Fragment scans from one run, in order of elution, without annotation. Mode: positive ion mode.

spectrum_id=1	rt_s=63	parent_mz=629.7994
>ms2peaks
143.118   100
586.285   98
171.112   57
416.213   44
422.194   42
159.076   36
204.135   32
398.203   32
383.155   26
388.219   26
587.286   24
136.062   24
246.111   23
272.160   19
171.077   19
422.694   19
417.215   18
473.239   18
465.712   18
258.108   17
298.097   16
568.272   15

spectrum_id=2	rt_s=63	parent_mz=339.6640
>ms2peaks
120.081   100
175.119   24
177.102   23
86.059   21
143.081   16
171.076   13
158.091   11
121.084   9
159.076   7
326.147   7
136.062   6
102.053   5
116.069   5
269.122   5
141.065   4
187.073   4
178.104   3
304.160   3
130.099   3
115.087   3
103.055   3
226.082   3

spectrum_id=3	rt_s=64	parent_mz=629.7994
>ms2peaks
586.283   100
143.118   90
171.113   54
416.215   52
204.135   37
159.076   34
587.286   31
383.156   28
398.204   25
422.195   25
171.077   23
473.237   21
240.098   18
246.108   18
388.220   18
568.272   17
285.120   16
258.107   15
422.697   15
311.170   15
272.161   15
86.096   14

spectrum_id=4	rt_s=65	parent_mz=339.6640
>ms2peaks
120.080   100
177.103   21
143.081   17
175.119   17
121.083   14
86.059   13
158.092   12
171.076   12
159.076   10
136.064   9
116.069   9
227.103   6
326.150   4
178.105   4
112.085   3
269.125   3
187.070   3
172.074   3
103.052   3
166.083   3
300.119   3
84.044   3

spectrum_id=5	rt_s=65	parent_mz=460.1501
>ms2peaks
136.061   100
145.032   29
163.041   28
298.095   19
155.081   16
127.086   10
255.143   7
97.027   7
137.062   6
299.100   5
115.088   5
312.168   5
460.150   5
400.236   5
242.146   5
141.103   4
169.097   4
70.063   4
143.081   4
103.021   3
115.039   3
175.117   3

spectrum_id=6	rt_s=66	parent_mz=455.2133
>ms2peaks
223.071   100
195.077   72
224.074   14
136.061   13
116.070   13
196.081   8
294.145   8
322.139   6
161.070   3
232.148   3
298.101   3
167.077   3
213.087   3
133.077   3
260.140   2

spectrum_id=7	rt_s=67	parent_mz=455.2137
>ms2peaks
223.071   100
195.077   79
224.075   13
116.070   13
196.078   9
294.144   6
166.049   4
136.061   4
232.144   4
179.079   4
322.140   3
213.086   3
149.070   3
241.082   2

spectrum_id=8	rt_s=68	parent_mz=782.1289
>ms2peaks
144.081   100
161.108   17
622.029   16
145.084   12
162.111   2
623.033   2

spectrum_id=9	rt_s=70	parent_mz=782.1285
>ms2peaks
144.080   100
161.107   18
622.030   18
145.084   10
162.110   2
623.035   2

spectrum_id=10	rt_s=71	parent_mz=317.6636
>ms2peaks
120.080   100
127.086   20
177.104   17
143.081   15
155.081   14
128.071   12
260.158   11
121.083   10
144.082   10
70.065   10
171.077   9
103.055   8
242.151   7
84.080   7
86.095   7
136.075   7
86.060   7
145.097   6
256.116   5
163.106   5
175.119   5
128.089   5

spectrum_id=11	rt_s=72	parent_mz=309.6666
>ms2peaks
120.080   100
177.103   15
129.103   12
127.086   12
70.064   10
301.184   9
86.058   9
244.167   8
143.082   7
147.113   4
144.082   4
302.196   4
84.080   4
121.082   3
86.095   3
186.077   3
245.170   3
103.053   3

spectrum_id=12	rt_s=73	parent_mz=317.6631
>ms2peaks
120.080   100
128.072   19
177.103   18
127.087   18
145.098   15
260.163   13
121.084   13
155.079   12
256.112   9
110.071   9
163.106   8
242.152   8
143.080   8
86.058   7
86.096   7
175.119   7
105.033   7
171.076   7
173.092   6
215.091   6
102.055   5
178.101   5

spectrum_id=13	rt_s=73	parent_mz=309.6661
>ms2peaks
120.081   100
177.104   23
244.166   18
86.060   12
301.186   10
171.080   9
121.081   9
147.112   8
155.079   8
70.065   7
127.086   7
143.078   6
129.101   6
84.079   6
286.134   5
130.086   5
226.150   5
172.109   5
93.071   3
116.070   3
148.114   3

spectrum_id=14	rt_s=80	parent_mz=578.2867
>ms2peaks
217.118   100
155.083   35
274.141   22
70.064   21
256.127   19
127.085   18
84.080   16
199.109   15
218.122   14
398.205   13
448.730   9
550.253   9
169.099   8
129.107   8
257.119   8
406.703   7
473.235   7
244.134   6
416.204   6
141.103   6
171.116   6
443.239   6

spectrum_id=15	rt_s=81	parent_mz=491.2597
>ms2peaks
171.075   100
258.109   71
455.740   61
143.083   57
86.060   48
312.166   45
157.097   43
155.081   37
185.092   36
255.146   34
240.096   32
127.086   32
70.065   23
226.119   20
456.240   19
230.114   19
129.102   17
212.144   16
400.229   16
311.170   16
172.084   16
242.111   16

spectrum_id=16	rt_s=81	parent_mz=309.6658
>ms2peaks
120.080   100
177.102   25
244.165   17
143.081   16
147.112   14
127.088   11
129.103   10
86.060   9
301.185   8
121.084   7
171.077   6
130.085   6
84.080   5
103.054   4
178.105   3
70.064   3
155.079   3
302.190   3
226.154   3

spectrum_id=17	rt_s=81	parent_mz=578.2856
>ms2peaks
217.118   100
155.082   40
274.140   27
256.128   21
127.087   17
70.064   16
218.122   12
141.103   10
84.079   9
129.101   9
320.155   8
199.107   7
309.151   7
239.100   7
410.203   7
297.156   7
569.278   6
257.126   6
473.238   5
524.249   5
357.171   5
187.069   5

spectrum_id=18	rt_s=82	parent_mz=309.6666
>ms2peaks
120.080   100
177.102   19
244.164   12
127.087   11
147.113   9
301.186   9
121.083   9
86.059   9
129.102   8
70.064   8
130.085   7
84.081   7
143.083   7
226.152   5
171.073   3
103.054   2

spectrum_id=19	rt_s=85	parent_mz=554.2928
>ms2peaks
171.078   100
242.112   87
429.246   63
285.156   40
157.097   33
372.226   32
86.060   31
143.080   25
185.091   23
339.202   20
518.776   19
214.120   19
554.295   17
398.223   16
204.133   15
243.115   13
367.196   13
313.151   12
424.216   10
155.082   9
255.155   9
430.246   9

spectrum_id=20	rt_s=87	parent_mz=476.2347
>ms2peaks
159.077   100
187.071   57
189.124   45
141.066   31
132.102   29
195.077   28
102.054   21
131.082   20
290.171   15
113.070   15
242.111   15
74.059   14
213.085   14
252.096   14
223.073   13
224.075   10
169.061   10
86.096   9
288.125   9
143.116   9
327.131   8
412.213   8

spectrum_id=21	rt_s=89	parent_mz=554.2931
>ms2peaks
171.076   100
242.114   97
429.243   45
285.154   42
157.097   31
185.092   30
313.150   29
518.773   29
372.223   29
143.082   27
86.059   24
204.135   23
155.080   23
519.273   23
214.119   23
339.204   21
398.220   15
243.119   14
129.102   13
169.134   13
398.723   12
554.291   10

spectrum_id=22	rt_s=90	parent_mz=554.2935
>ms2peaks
242.113   100
171.076   85
429.246   34
143.081   29
285.157   27
204.135   25
86.059   25
313.149   25
185.092   23
372.224   20
155.081   18
518.773   17
339.203   16
519.276   16
129.102   15
157.096   15
169.134   14
214.118   14
398.224   13
127.085   12
367.196   11
301.152   10

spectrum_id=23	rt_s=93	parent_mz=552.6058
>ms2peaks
242.114   100
171.077   68
429.245   33
86.059   31
285.155   27
372.225   25
204.136   24
185.093   24
518.774   22
398.220   21
313.151   19
169.134   18
155.082   18
214.121   18
143.081   17
504.921   16
147.111   16
339.205   14
519.282   13
244.129   11
157.098   11
367.198   11

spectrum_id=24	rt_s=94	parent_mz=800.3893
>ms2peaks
430.229   100
800.383   29
284.163   23
431.235   21
355.199   19
654.320   18
371.164   17
354.141   15
256.167   14
171.075   13
326.144   12
356.202   11
285.165   10
412.218   9
439.232   9
243.110   8
626.337   8
655.325   7
697.358   7
725.354   7
155.078   6
343.182   6

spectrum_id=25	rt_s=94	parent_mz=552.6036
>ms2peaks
171.076   100
242.113   74
86.059   39
285.154   36
429.246   35
372.225   28
185.093   25
504.589   25
388.214   22
157.097   19
143.080   19
147.112   18
204.135   17
398.218   17
214.121   17
129.102   17
275.172   16
226.117   15
244.129   14
313.150   14
301.151   13
424.220   13

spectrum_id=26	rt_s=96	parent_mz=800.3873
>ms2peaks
430.230   100
800.392   34
284.161   23
654.323   21
354.140   20
355.198   19
431.230   19
371.165   16
171.075   14
637.293   12
326.145   11
283.103   11
655.315   11
300.133   9
439.234   9
256.167   8
432.233   8
155.079   8
343.174   7
260.158   6
541.229   6
626.321   5

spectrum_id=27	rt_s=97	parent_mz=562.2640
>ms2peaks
186.086   100
228.134   40
297.120   39
257.126   37
240.134   28
368.194   27
385.218   27
169.062   26
413.214   22
314.146   22
150.058   20
249.126   20
311.171   20
129.101   17
129.066   16
200.137   16
157.096   15
285.155   15
302.179   13
377.185   13
269.122   11
312.177   10

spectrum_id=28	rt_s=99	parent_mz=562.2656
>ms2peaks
186.087   100
169.062   37
297.119   30
257.125   27
228.134   27
368.194   26
129.102   25
314.144   23
413.213   22
311.171   20
240.135   18
129.066   18
152.035   16
385.221   16
72.080   15
200.139   14
157.097   14
249.125   12
101.070   11
241.133   9
150.056   9
350.180   9

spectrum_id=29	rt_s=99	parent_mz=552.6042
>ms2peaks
171.075   100
388.220   78
504.920   69
143.081   42
147.113   41
504.586   40
242.114   37
129.103   35
86.060   34
130.086   31
300.118   24
505.254   20
429.244   17
389.226   16
506.227   15
218.149   14
145.059   13
214.118   13
144.086   11
275.171   11
117.063   11
197.104   10

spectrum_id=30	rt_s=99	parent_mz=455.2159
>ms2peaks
223.071   100
195.077   55
294.145   21
129.101   15
116.070   11
224.078   10
322.140   10
120.080   9
86.096   9
196.081   8
143.082   6
147.075   6
143.117   5
155.080   5
127.085   5
177.100   5
301.190   4
71.069   4
166.047   4
101.071   4

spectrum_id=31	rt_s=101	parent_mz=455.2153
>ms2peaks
223.071   100
195.075   61
294.148   14
129.101   11
116.070   11
224.076   8
171.074   8
155.083   8
295.152   7
196.078   7
143.117   6
260.140   6
184.062   5
322.140   5
86.096   5
104.048   5
213.090   5
442.242   5
371.181   5
101.068   5
226.121   5
70.061   5

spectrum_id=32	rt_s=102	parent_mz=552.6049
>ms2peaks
171.076   100
388.220   65
504.586   56
143.081   54
86.059   49
504.920   37
147.112   35
300.120   34
129.101   32
505.254   32
218.148   26
242.115   23
130.085   22
275.173   20
145.060   17
389.224   15
84.080   15
86.096   14
214.120   14
117.066   13
99.056   13
505.588   11

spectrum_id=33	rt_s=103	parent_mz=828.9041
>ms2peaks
828.901   100
388.219   50
756.373   20
242.115   18
756.884   9
130.087   8
300.122   8
389.224   7
827.377   7

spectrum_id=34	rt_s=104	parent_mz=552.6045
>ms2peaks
171.077   100
388.219   70
86.060   64
143.081   56
504.584   48
504.920   47
147.112   36
130.087   34
300.118   32
242.114   31
129.101   29
218.150   23
275.171   22
505.253   20
389.222   20
84.081   14
145.061   14
117.064   13
371.154   13
272.123   11
172.081   10
86.096   9

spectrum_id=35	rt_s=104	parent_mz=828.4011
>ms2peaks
828.406   100
388.218   25
389.220   11
756.363   8
242.117   7
756.877   6
819.885   6
602.021   5

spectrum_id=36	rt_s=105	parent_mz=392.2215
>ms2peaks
244.167   100
101.070   54
301.187   38
129.065   37
171.075   34
147.113   33
127.086   24
129.102   23
143.082   22
226.157   19
155.081   17
86.096   17
245.168   15
70.064   15
302.188   13
84.080   12
130.086   12
286.137   8
242.149   7
227.150   7
200.107   7
115.085   6

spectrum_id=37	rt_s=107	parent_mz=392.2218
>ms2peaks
244.166   100
101.070   71
301.185   69
171.077   52
129.066   45
147.112   40
226.154   29
129.102   26
86.096   25
143.082   24
127.085   24
155.083   23
86.060   21
70.065   20
130.088   20
84.081   12
245.171   10
302.189   10
143.118   10
200.102   8
131.081   7
116.070   6

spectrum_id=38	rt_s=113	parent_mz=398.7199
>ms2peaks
171.076   100
143.081   93
86.060   66
255.144   31
185.091   20
127.085   18
175.117   18
155.083   17
312.169   16
212.138   16
157.097   15
242.115   14
172.080   11
140.078   11
286.143   11
120.079   11
284.160   10
116.069   10
70.064   10
285.155   10
115.960   9
329.194   9

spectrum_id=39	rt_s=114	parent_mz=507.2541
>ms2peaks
201.122   100
286.141   46
229.119   45
329.169   14
487.262   12
143.082   11
171.077   10
175.117   8
329.673   7
244.137   7
86.096   7
287.143   7
246.157   6
470.238   6
157.100   6
229.089   6
230.124   6
488.264   5
202.126   5
158.095   5
390.209   5
203.132   4

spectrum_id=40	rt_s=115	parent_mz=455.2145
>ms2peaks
223.071   100
195.077   69
322.137   20
224.073   18
116.071   18
294.145   16
143.116   13
70.065   7
86.094   7
171.077   7
175.117   7
286.148   6
196.082   5
161.073   5
120.078   5
213.088   5
166.048   5
155.081   4
122.059   4
127.088   4

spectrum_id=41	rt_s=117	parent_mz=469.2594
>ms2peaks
155.082   100
127.086   98
204.135   46
70.065   30
169.133   26
238.120   21
457.280   21
141.102   20
256.130   18
130.085   15
186.126   15
208.109   14
129.103   14
226.121   14
400.255   13
171.114   11
156.087   9
226.156   9
84.081   8
159.075   8
128.090   8
303.204   8

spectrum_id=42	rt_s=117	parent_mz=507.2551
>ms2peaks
201.124   100
229.119   52
286.141   50
329.171   17
202.126   15
171.077   12
86.060   11
183.112   11
175.119   11
230.122   9
244.134   8
86.095   8
390.208   8
242.113   8
329.672   8
487.263   7
143.081   7
470.240   7
157.099   5
330.181   5
70.064   4
127.086   4

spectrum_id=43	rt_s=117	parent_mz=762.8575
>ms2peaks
762.853   100
140.067   39
300.116   17
258.109   16
387.144   11
173.092   11
642.346   10
719.331   10
201.086   10
572.230   10
388.151   9
622.038   8
719.842   8
754.355   8
404.178   7
171.074   7
429.158   7
720.335   7
515.203   7
554.305   7
561.285   7
315.127   7

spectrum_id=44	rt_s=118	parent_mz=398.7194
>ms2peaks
171.077   100
143.082   78
86.059   46
255.145   43
242.114   21
175.117   20
312.166   19
212.138   17
158.093   16
157.098   16
155.080   16
120.080   13
70.065   13
185.093   12
172.080   12
329.192   12
272.171   11
363.199   11
127.087   10
284.162   10
256.164   10
215.114   10

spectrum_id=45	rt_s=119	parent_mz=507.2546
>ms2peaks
201.124   100
286.139   49
229.119   42
202.125   13
487.264   12
171.075   12
329.170   11
303.178   7
287.143   7
244.135   7
175.119   7
156.102   6
86.097   6
390.212   6
183.111   5
86.058   5
255.148   5
230.119   5
155.081   5
224.103   5
342.176   5
329.673   5

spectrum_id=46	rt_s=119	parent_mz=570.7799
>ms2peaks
171.076   100
143.082   26
317.180   20
284.159   17
429.204   15
147.114   13
542.223   12
256.166   10
513.231   10
541.222   9
570.782   8
429.710   8
567.724   8
430.209   7
129.102   7
87.061   7
127.085   6
70.060   6
172.080   6
86.058   6
122.058   6
371.163   6

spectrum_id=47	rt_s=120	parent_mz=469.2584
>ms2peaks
127.086   100
155.082   97
204.134   36
70.064   25
169.134   20
457.278   19
400.254   17
226.119   16
212.103   14
129.101   13
238.117   12
141.101   12
186.123   12
208.108   11
156.085   10
256.129   10
283.141   10
254.150   8
198.124   8
169.098   7
181.097   7
303.204   7

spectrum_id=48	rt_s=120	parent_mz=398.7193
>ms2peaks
171.077   100
86.059   50
143.082   45
255.146   36
157.098   20
175.120   17
185.093   16
329.194   15
312.166   14
212.138   14
256.164   13
158.092   12
172.081   10
155.081   10
86.095   9
242.112   8
143.117   8
284.161   8
271.140   8
70.065   7
327.205   6
215.114   6

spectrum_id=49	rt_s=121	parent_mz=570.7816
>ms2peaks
171.077   100
143.082   32
317.183   27
541.227   16
172.079   16
284.160   15
256.163   12
429.206   11
204.136   11
344.167   11
86.060   11
143.118   10
147.113   10
86.095   9
429.710   7
542.229   6
318.179   6
568.728   6
426.225   6
242.115   6
189.089   5
567.725   5

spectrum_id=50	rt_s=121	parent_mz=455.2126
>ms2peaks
223.071   100
195.077   53
143.119   14
86.059   14
70.064   13
116.070   12
171.076   11
143.083   10
361.185   9
294.145   8
224.071   8
155.082   7
232.145   7
122.059   6
196.081   6
127.086   6
268.128   5
286.144   5
159.081   5
330.688   5
322.140   5
371.183   5

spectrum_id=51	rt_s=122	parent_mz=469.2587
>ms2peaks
155.081   100
127.086   83
204.135   47
70.065   28
169.134   21
400.255   18
226.118   17
457.276   17
129.102   16
238.120   15
156.084   14
141.102   14
208.109   13
256.129   12
128.089   9
130.087   9
169.097   9
84.080   8
212.103   8
147.112   7
254.150   7
186.124   7

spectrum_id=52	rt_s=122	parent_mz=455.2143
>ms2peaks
223.071   100
195.077   45
116.070   23
294.145   15
155.081   11
86.094   11
127.085   11
196.081   11
286.145   9
86.061   9
171.108   9
295.153   8
143.118   8
224.079   7
171.077   7
129.065   6
268.125   6
312.158   6
167.084   6
70.064   6
143.078   6
216.145   6

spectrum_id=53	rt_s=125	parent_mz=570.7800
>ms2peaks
171.077   100
143.081   42
317.180   31
284.160   24
541.226   20
429.207   14
86.058   13
256.167   12
172.080   9
204.134   9
513.231   8
147.112   7
570.776   6
429.706   6
371.152   6
70.065   6
397.206   5
567.720   5
285.163   5
318.185   5
344.169   5
242.118   5

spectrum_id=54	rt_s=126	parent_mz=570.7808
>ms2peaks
171.076   100
143.082   40
317.182   32
86.059   22
284.158   21
204.136   13
172.081   12
256.164   11
147.115   10
429.203   10
541.230   9
86.095   8
371.156   7
429.706   7
344.167   7
129.101   6
513.229   6
155.080   5
318.182   5
397.215   5
426.243   5
570.774   5

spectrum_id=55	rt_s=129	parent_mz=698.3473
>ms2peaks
698.348   100
696.335   63
696.837   29
226.120   25
400.216   24
632.306   22
155.081   21
687.827   18
283.142   16
540.265   15
127.087   14
457.243   13
657.332   12
524.242   12
581.269   11
511.748   11
224.105   11
401.226   11
326.145   10
157.097   10
321.156   10
633.310   10

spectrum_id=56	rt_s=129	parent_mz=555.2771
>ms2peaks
215.139   100
369.214   80
272.165   36
155.082   26
370.218   23
216.144   18
127.087   17
70.065   14
143.118   14
189.087   11
143.080   10
129.103   9
273.163   9
270.148   9
187.071   8
102.053   7
268.126   7
173.091   7
313.146   6
323.209   6
86.059   6
171.076   6

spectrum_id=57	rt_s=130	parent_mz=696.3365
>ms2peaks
696.333   100
155.081   43
632.303   40
242.113   36
352.164   35
657.335   35
226.117   33
157.099   32
632.805   31
224.100   29
400.221   29
127.088   26
319.174   25
687.815   20
622.023   20
269.125   20
370.168   19
295.139   19
299.135   19
212.103   17
658.335   17
453.208   15

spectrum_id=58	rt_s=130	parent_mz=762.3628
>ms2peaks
242.114   100
698.332   77
698.838   57
370.174   53
469.242   49
597.301   42
313.188   38
762.362   37
341.181   37
441.247   36
171.076   35
140.068   35
342.184   29
188.103   28
398.199   25
299.135   21
470.245   17
699.336   17
464.210   17
598.295   16
569.307   16
757.352   13

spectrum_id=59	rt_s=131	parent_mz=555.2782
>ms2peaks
215.138   100
369.215   85
155.081   38
272.160   31
171.077   21
143.117   16
189.088   16
143.082   15
169.134   15
370.218   15
127.087   14
216.142   12
84.081   11
129.100   10
159.076   10
187.073   9
323.218   8
270.147   8
456.247   7
244.129   7
226.159   7
457.250   7

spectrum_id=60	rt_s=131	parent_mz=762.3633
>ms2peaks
242.113   100
698.331   61
313.188   49
469.240   48
341.181   45
370.173   45
698.836   41
597.298   39
762.361   38
441.245   38
171.076   36
342.179   32
299.134   27
188.103   25
175.119   23
470.242   22
398.203   19
699.338   18
464.218   18
243.117   15
259.139   14
526.263   13

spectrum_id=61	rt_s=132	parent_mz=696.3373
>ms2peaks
696.333   100
632.810   45
632.306   39
224.103   28
657.331   23
400.222   23
511.756   22
70.064   21
226.118   21
242.114   18
352.161   17
155.081   16
377.696   16
157.097   16
540.262   14
319.177   14
544.280   14
295.144   13
269.126   13
621.271   13
127.087   13
661.314   13

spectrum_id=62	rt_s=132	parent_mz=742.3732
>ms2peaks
501.231   100
742.371   37
502.236   28
331.163   26
503.235   9
185.092   9
572.270   9
171.076   8
242.115   5
355.166   5
573.278   4
412.178   4
644.003   4
224.101   4
242.151   4
337.155   3
412.218   3
739.382   3
388.179   3
376.216   3
127.085   3
143.083   3

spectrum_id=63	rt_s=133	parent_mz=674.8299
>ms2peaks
674.827   100
127.086   64
155.081   61
527.282   28
299.137   25
584.307   24
70.064   20
525.765   19
242.112   18
430.231   18
281.125   18
224.103   17
226.120   15
524.248   14
526.258   13
413.216   13
528.286   12
260.159   12
242.151   12
156.085   12
157.096   11
412.221   10

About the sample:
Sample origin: Acinonyx jubatus
MS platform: maXis
Sample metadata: health: unhealthy (liver necrosis syndrome or other condition); material: feces
Data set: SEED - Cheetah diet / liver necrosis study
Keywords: cheetah, liver, diet, food, fecal
